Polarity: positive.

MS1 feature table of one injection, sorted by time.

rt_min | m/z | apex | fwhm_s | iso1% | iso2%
14.74 | 543.191 | 2.9e1 | 5 | - | -
14.74 | 617.422 | 2.4e1 | 4 | - | -
14.75 | 630.595 | 2.1e1 | 3 | - | -
14.75 | 182.197 | 1.5e1 | 4 | - | -
14.75 | 271.602 | 1.1e1 | 6 | - | -
14.76 | 466.265 | 6.0e1 | 13 | - | -
14.76 | 726.480 | 5.0e1 | 4 | - | -
14.76 | 540.197 | 3.6e1 | 10 | - | -
14.76 | 506.460 | 1.7e1 | 4 | - | -
14.76 | 508.263 | 1.5e1 | 4 | - | -
14.76 | 596.595 | 1.5e1 | 4 | - | -
14.76 | 101.010 | 1.3e1 | 11 | - | -
14.76 | 449.269 | 3.4e1 | 6 | - | -
14.76 | 673.433 | 2.3e1 | 3 | - | -
14.76 | 927.242 | 1.0e1 | 4 | - | -
14.77 | 604.559 | 1.6e1 | 3 | - | -
14.77 | 625.313 | 1.4e1 | 3 | - | -
14.78 | 302.980 | 4.5e1 | 22 | - | -
14.78 | 454.418 | 1.8e1 | 7 | - | -
14.78 | 620.604 | 1.6e1 | 4 | - | -
14.79 | 270.098 | 6.2e1 | 14 | - | -
14.79 | 145.955 | 2.9e1 | 8 | - | -
14.79 | 566.574 | 2.0e1 | 4 | - | -
14.79 | 624.646 | 1.6e1 | 3 | - | -
14.79 | 588.534 | 1.4e1 | 5 | - | -
14.79 | 313.906 | 1.3e1 | 5 | - | -
14.80 | 241.893 | 1.9e1 | 3 | - | -
14.80 | 144.983 | 1.7e1 | 5 | - | -
14.80 | 646.608 | 1.5e1 | 4 | - | -
14.81 | 304.978 | 2.2e1 | 7 | - | -
14.81 | 270.593 | 1.6e1 | 3 | - | -
14.81 | 548.511 | 1.5e1 | 6 | - | -
14.81 | 1021.453 | 1.5e1 | 4 | - | -
14.82 | 182.964 | 4.1e1 | 12 | - | -
14.82 | 606.585 | 2.1e1 | 2 | - | -
14.82 | 538.538 | 1.9e1 | 8 | - | -
14.82 | 691.448 | 1.7e1 | 5 | - | -
14.82 | 989.518 | 1.2e1 | 13 | - | -
14.82 | 563.536 | 1.2e1 | 3 | - | -
14.82 | 354.334 | 3.9e1 | 7 | - | -
14.82 | 868.549 | 1.8e1 | 3 | - | -
14.82 | 634.633 | 1.6e1 | 3 | 57 | -
14.82 | 486.303 | 1.3e1 | 6 | - | -
14.83 | 245.883 | 3.3e1 | 6 | - | -
14.83 | 101.069 | 3.1e1 | 5 | - | -
14.83 | 540.544 | 1.6e1 | 5 | - | -
14.83 | 522.496 | 1.6e1 | 3 | - | -
14.83 | 674.658 | 1.1e1 | 5 | - | -
14.83 | 553.554 | 9.3e0 | 3 | - | -
14.84 | 110.019 | 2.1e1 | 17 | - | -
14.84 | 508.486 | 2.0e1 | 5 | - | -
14.84 | 454.228 | 1.9e1 | 8 | - | -
14.85 | 522.508 | 2.1e1 | 9 | - | -
14.85 | 510.500 | 1.7e1 | 3 | - | -
14.85 | 158.972 | 1.5e1 | 6 | - | -
14.85 | 536.526 | 1.4e1 | 3 | - | -
14.85 | 518.447 | 1.3e1 | 2 | - | -
14.85 | 686.136 | 1.0e1 | 4 | - | -
14.86 | 873.514 | 3.0e1 | 6 | - | -
14.86 | 678.683 | 1.0e1 | 3 | - | -
14.87 | 467.270 | 5.2e1 | 6 | - | -
14.87 | 450.261 | 1.5e1 | 6 | - | -
14.87 | 540.190 | 3.1e1 | 14 | - | -
14.87 | 608.602 | 2.0e1 | 4 | - | -
14.87 | 114.016 | 1.4e1 | 9 | - | -
14.87 | 256.913 | 1.4e1 | 5 | - | -
14.87 | 555.541 | 1.1e1 | 4 | - | -
14.88 | 546.489 | 1.9e1 | 4 | - | -
14.88 | 682.138 | 1.5e1 | 6 | - | -
14.88 | 590.565 | 1.5e1 | 4 | - | -
14.88 | 435.254 | 1.2e1 | 3 | - | -
14.88 | 452.397 | 1.2e1 | 5 | - | -
14.88 | 593.581 | 1.0e1 | 7 | - | -
14.88 | 539.523 | 1.0e1 | 8 | - | -
14.89 | 270.092 | 4.7e1 | 5 | - | -
14.89 | 483.278 | 2.7e1 | 3 | - | -
14.89 | 506.248 | 2.3e1 | 4 | - | -
14.89 | 506.465 | 1.9e1 | 6 | - | -
14.89 | 604.581 | 1.8e1 | 5 | - | -
14.89 | 313.910 | 1.7e1 | 5 | - | -
14.89 | 967.555 | 1.6e1 | 5 | - | -
14.89 | 601.404 | 1.2e1 | 5 | - | -
14.89 | 521.481 | 1.1e1 | 3 | - | -
14.89 | 674.645 | 9.5e0 | 4 | - | -
14.90 | 223.993 | 3.7e1 | 2 | - | -
14.90 | 610.620 | 1.9e1 | 9 | - | -
14.91 | 314.276 | 4.1e1 | 7 | - | -
14.91 | 550.543 | 2.3e1 | 4 | - | -
14.91 | 568.577 | 2.3e1 | 6 | - | -
14.91 | 520.493 | 2.3e1 | 4 | - | -
14.91 | 687.121 | 2.1e1 | 5 | - | -
14.91 | 286.908 | 1.9e1 | 7 | - | -
14.91 | 511.506 | 1.1e1 | 6 | - | -
14.92 | 271.097 | 2.4e1 | 4 | - | -
14.92 | 534.503 | 2.2e1 | 8 | - | -
14.92 | 158.965 | 1.5e1 | 8 | - | -
14.92 | 470.467 | 1.4e1 | 4 | - | -
14.92 | 100.959 | 1.4e1 | 8 | - | -
14.92 | 501.379 | 1.0e1 | 2 | - | -
14.93 | 590.556 | 2.5e1 | 2 | - | -
